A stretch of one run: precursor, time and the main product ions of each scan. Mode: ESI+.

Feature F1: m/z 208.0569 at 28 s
# mz	Relative
185.0408	38.7
203.0513	100.0
208.0569	33.1

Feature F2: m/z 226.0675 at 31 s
# mz	Relative
136.9963	5.7
164.9913	8.7
185.0407	6.1
192.9863	38.9
202.9704	14.4
203.0512	15.9
208.0568	17.0
220.9815	100.0
226.0674	34.8

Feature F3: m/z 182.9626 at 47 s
# mz	Relative
105.0034	4.3
116.9882	9.3
134.9989	86.4
144.9832	9.0
153.0095	55.6
162.9939	100.0
172.9781	17.1

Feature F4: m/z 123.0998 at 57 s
# mz	Relative
58.9982	5.4
77.0086	4.4
82.0140	11.7
100.0244	100.0
106.0733	49.1
118.0349	38.7

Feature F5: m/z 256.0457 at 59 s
# mz	Relative
68.9825	11.1
77.0088	4.0
86.9929	16.8
105.0034	100.0
123.0140	28.5
144.0809	52.3
170.0602	5.0
202.0713	21.5
218.0662	5.7
220.0818	15.6
230.0664	25.1
248.0763	6.1
256.0461	23.2

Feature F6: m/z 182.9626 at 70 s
# mz	Relative
116.9882	12.0
134.9989	83.9
144.9831	7.2
153.0095	57.7
162.9939	100.0
172.9781	15.4

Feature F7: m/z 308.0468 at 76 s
# mz	Relative
162.9935	5.0
172.9782	8.9
190.9887	100.0
218.9829	5.0
229.0412	6.5
246.9789	20.6
259.0515	15.4
260.9959	4.3
303.0413	81.7

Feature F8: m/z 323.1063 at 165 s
# mz	Relative
170.0970	6.8
198.0913	100.0
308.1521	20.0
323.1075	71.7

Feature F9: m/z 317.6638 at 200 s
# mz	Relative
70.0654	4.7
105.0699	100.0
186.0913	24.0
214.0862	13.2

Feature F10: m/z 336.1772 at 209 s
# mz	Relative
86.0965	7.0
209.1646	6.8
212.1269	4.3
239.0876	14.8
257.0977	7.1
267.1553	23.2
285.1658	38.3
295.1491	8.4
303.1762	11.9
313.1607	75.7
331.1713	100.0

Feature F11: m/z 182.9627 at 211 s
# mz	Relative
116.9882	9.7
130.0651	52.0
131.0685	14.1
134.9988	82.0
144.9831	9.6
153.0094	53.6
162.9937	100.0
172.9780	15.5

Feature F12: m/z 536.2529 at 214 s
# mz	Relative
74.9255	21.5
189.9359	23.6
348.9399	32.9
423.1306	26.8
500.2213	71.9
518.2361	100.0

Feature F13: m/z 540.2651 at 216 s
# mz	Relative
484.2275	5.0
485.2381	4.1
486.2353	42.1
487.2367	1.8
503.2484	1.9
504.2470	22.9
505.2465	1.7
522.2569	23.5
538.2670	4.2
540.2677	100.0

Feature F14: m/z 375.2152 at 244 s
# mz	Relative
67.0546	57.8
69.0703	62.7
79.0544	66.2
81.0701	100.0
85.0286	70.6
86.0966	61.4
91.0543	54.9
93.0698	68.1
95.0857	63.1
97.0647	63.6
105.0698	61.6
117.0702	78.4
119.0856	64.9
126.0220	87.8
131.0857	77.8
136.1204	67.5
357.2044	76.7
375.2173	77.4

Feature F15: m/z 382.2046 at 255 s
# mz	Relative
60.0813	13.0
85.0286	38.6
85.0649	16.6
119.0856	13.0
126.0219	95.8
133.1012	22.5
135.1168	14.3
145.1011	16.7
147.1167	16.1
159.1170	13.2
161.1326	22.5
179.1066	48.6
208.0639	46.5
215.1797	27.9
239.1284	14.3
239.1795	55.2
257.1899	100.0
382.2080	73.9

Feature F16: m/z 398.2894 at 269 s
# mz	Relative
239.1544	16.5
267.1491	100.0
283.1229	12.4

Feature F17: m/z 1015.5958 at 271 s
# mz	Relative
107.0854	4.4
126.0219	49.3
145.1013	4.5
159.1166	7.2
161.1324	4.5
199.1484	10.0
201.1633	4.4
208.0638	15.3
209.1323	15.3
213.1635	10.4
227.1432	15.5
227.1785	7.8
319.2417	28.1
337.2527	52.8
462.2669	100.0
464.2833	21.9
480.2780	20.5
498.2859	4.9

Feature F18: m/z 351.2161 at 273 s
# mz	Relative
67.0546	26.0
69.0702	37.9
79.0544	25.4
81.0338	40.3
81.0701	38.8
93.0700	48.7
95.0491	37.6
95.0855	21.5
105.0696	27.1
107.0489	25.1
121.0648	100.0
137.0600	28.4
149.0596	32.4
151.1117	73.1
167.0700	47.7
271.0604	22.3
315.1946	23.0
351.2141	92.0

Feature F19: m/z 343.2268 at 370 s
# mz	Relative
67.0546	33.5
79.0544	53.3
81.0700	40.9
91.0542	76.1
93.0699	84.8
95.0855	28.2
105.0699	43.2
107.0854	32.3
117.0698	67.7
119.0855	41.9
121.0647	39.9
131.0855	32.1
133.1010	27.7
135.0804	66.7
145.1010	27.8
161.1326	33.0
325.2156	61.6
343.2231	100.0

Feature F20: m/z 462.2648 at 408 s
# mz	Relative
126.0219	16.4
148.0038	100.0
209.1318	5.5
227.1429	6.1
319.2420	6.5
337.2520	12.5
462.2630	13.3

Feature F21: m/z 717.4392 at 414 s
# mz	Relative
67.0135	3.4
149.0725	3.6
224.0657	3.6
254.1818	3.4
261.1155	3.3
275.0743	10.6
347.0935	4.2
359.7143	3.6
437.1290	7.3
449.0926	3.0
550.2980	4.1
555.3870	50.0
717.4398	100.0

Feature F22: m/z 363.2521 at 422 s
# mz	Relative
57.0704	100.0
69.0701	12.3
81.0701	22.2
85.0649	85.7
93.0698	10.7
95.0854	14.3
107.0855	16.7
109.1011	12.0
135.1165	15.7
147.1165	10.3
165.1272	16.0
235.2057	44.9
261.1843	10.5
289.2525	22.8
303.2312	12.4
317.2476	81.2
331.2631	28.5
363.2502	90.4

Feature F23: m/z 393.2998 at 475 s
# mz	Relative
57.0703	11.7
67.0545	9.1
69.0702	11.2
81.0702	16.4
85.0649	9.9
93.0700	11.6
95.0856	14.8
107.0858	15.4
109.1012	9.4
111.0444	15.0
121.1015	8.6
135.1170	16.2
305.2473	100.0
319.2628	24.9
325.2114	25.8
347.2580	91.8
365.3052	13.2
375.2900	9.3

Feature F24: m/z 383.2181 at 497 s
# mz	Relative
365.2065	100.0
383.2179	26.3

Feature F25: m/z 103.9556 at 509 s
# mz	Relative
58.0656	23.3
60.0812	79.5
62.9294	100.0

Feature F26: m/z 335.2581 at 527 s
# mz	Relative
71.0497	9.4
81.0700	10.5
95.0856	15.4
109.0649	15.7
149.1315	8.2
151.1116	44.1
165.1273	28.2
200.0541	6.8
200.2523	6.4
317.2485	12.6
335.2550	100.0

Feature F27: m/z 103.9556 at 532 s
# mz	Relative
58.0656	16.0
60.0812	59.0
62.9294	100.0

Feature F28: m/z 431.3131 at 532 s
# mz	Relative
66.0600	1.7
90.9767	38.6
158.9640	27.9
226.9515	21.7
344.0253	2.4
408.8676	3.1
428.8772	3.3
431.3163	100.0

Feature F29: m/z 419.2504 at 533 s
# mz	Relative
68.9624	6.1
69.0701	12.3
83.0856	9.4
87.0356	6.9
104.9680	15.2
122.9788	7.3
168.8271	7.3
359.7340	8.2
401.2381	14.9
413.9731	9.1
419.2479	100.0

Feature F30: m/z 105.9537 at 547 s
# mz	Relative
64.9276	100.0

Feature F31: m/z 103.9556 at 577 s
# mz	Relative
58.0656	8.5
60.0812	36.2
62.9295	100.0
85.9699	6.5

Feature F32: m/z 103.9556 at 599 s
# mz	Relative
60.0813	29.7
62.9295	100.0
103.9554	4.5

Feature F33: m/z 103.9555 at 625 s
# mz	Relative
60.0812	41.8
62.9295	100.0
94.9561	5.5
101.0921	6.2

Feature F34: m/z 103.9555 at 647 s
# mz	Relative
60.0813	11.6
62.9295	100.0

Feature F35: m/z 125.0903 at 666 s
# mz	Relative
65.8969	7.4
75.8927	6.4
109.0689	6.6
125.0907	100.0

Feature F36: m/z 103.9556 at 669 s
# mz	Relative
60.0812	11.6
62.9295	100.0

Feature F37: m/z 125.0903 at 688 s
# mz	Relative
50.9096	5.1
54.9576	5.2
66.9806	5.7
125.0909	100.0

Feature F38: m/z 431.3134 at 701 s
# mz	Relative
90.9767	100.0
117.9408	4.3
158.9640	56.2
226.9520	54.3
323.0264	4.1
431.3127	11.4

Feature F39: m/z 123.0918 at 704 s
# mz	Relative
82.0652	2.0
83.0604	1.5
123.0917	100.0

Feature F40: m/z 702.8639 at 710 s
# mz	Relative
90.9768	56.1
158.9642	66.5
226.9517	100.0
362.9278	15.0

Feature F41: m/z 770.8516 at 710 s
# mz	Relative
90.9767	56.3
158.9644	68.8
226.9306	7.5
226.9518	100.0
233.1859	4.1
294.9395	4.1
362.9268	17.2
388.1194	4.6
430.9124	4.5
731.4353	4.5

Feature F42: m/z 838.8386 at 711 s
# mz	Relative
61.0706	6.1
72.9269	5.2
90.9768	41.6
128.8549	7.0
158.9643	53.0
226.9517	100.0
255.9002	6.1
362.9271	19.7
363.6614	7.6
408.0670	6.8
430.9177	11.6
507.9614	7.2

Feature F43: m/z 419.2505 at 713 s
# mz	Relative
57.0705	5.6
69.0702	10.6
81.0696	4.0
83.0857	9.5
95.0856	5.3
104.9680	9.7
122.9788	8.0
208.1992	4.4
401.2399	14.6
415.3679	5.3
419.2493	100.0

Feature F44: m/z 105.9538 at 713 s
# mz	Relative
60.9870	5.9
64.9277	100.0
78.9973	8.7
97.0077	51.6
99.0034	4.1

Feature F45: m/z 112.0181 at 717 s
# mz	Relative
70.9421	96.7
71.9406	6.4
88.0043	10.7
88.9524	56.9
89.0020	100.0
97.0096	5.9
98.0073	52.9
106.9629	13.4

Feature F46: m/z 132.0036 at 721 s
# mz	Relative
62.9295	57.9
72.9374	85.6
73.0287	5.8
88.0043	43.5
89.0020	16.1
90.9033	52.9
90.9477	50.7
97.0091	25.9
98.0072	10.0
99.0033	51.2
100.0242	5.1
103.9556	6.0
108.9139	6.7
108.9583	11.9
113.9637	51.4
115.9641	7.7
121.9661	46.6
122.0192	100.0

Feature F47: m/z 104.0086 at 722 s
# mz	Relative
60.9869	7.0
62.9294	43.0
78.9972	17.2
97.0076	100.0
99.0032	6.7

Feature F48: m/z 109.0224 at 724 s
# mz	Relative
67.9352	100.0
68.9430	5.2
72.9374	11.0
77.0013	5.0
77.9989	6.6
85.9455	5.1
86.0064	37.0
87.0041	52.2
90.9477	7.7
96.0093	4.9

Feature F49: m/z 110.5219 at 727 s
# mz	Relative
68.9353	4.1
72.9374	6.7
77.9989	13.5
87.0041	100.0
88.0042	8.0
90.9477	5.1
96.0093	7.8
97.0095	4.4

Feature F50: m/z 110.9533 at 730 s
# mz	Relative
51.9406	6.6
67.9352	7.9
69.9338	17.5
70.9422	10.2
77.9990	5.6
87.0042	58.1
88.0043	100.0
88.9524	8.1
96.0095	6.4
97.0096	55.9
99.0135	4.3
106.0146	4.6

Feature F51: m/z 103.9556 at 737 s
# mz	Relative
58.0656	7.1
60.9869	4.4
62.9295	10.7
78.9972	14.2
97.0076	100.0
99.0033	6.8

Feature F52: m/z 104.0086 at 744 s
# mz	Relative
58.0656	11.6
60.9869	5.6
62.9295	6.2
78.9972	15.9
97.0076	100.0
99.0033	6.8

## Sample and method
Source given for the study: environmental samples
Instrument: Q Exactive
Method: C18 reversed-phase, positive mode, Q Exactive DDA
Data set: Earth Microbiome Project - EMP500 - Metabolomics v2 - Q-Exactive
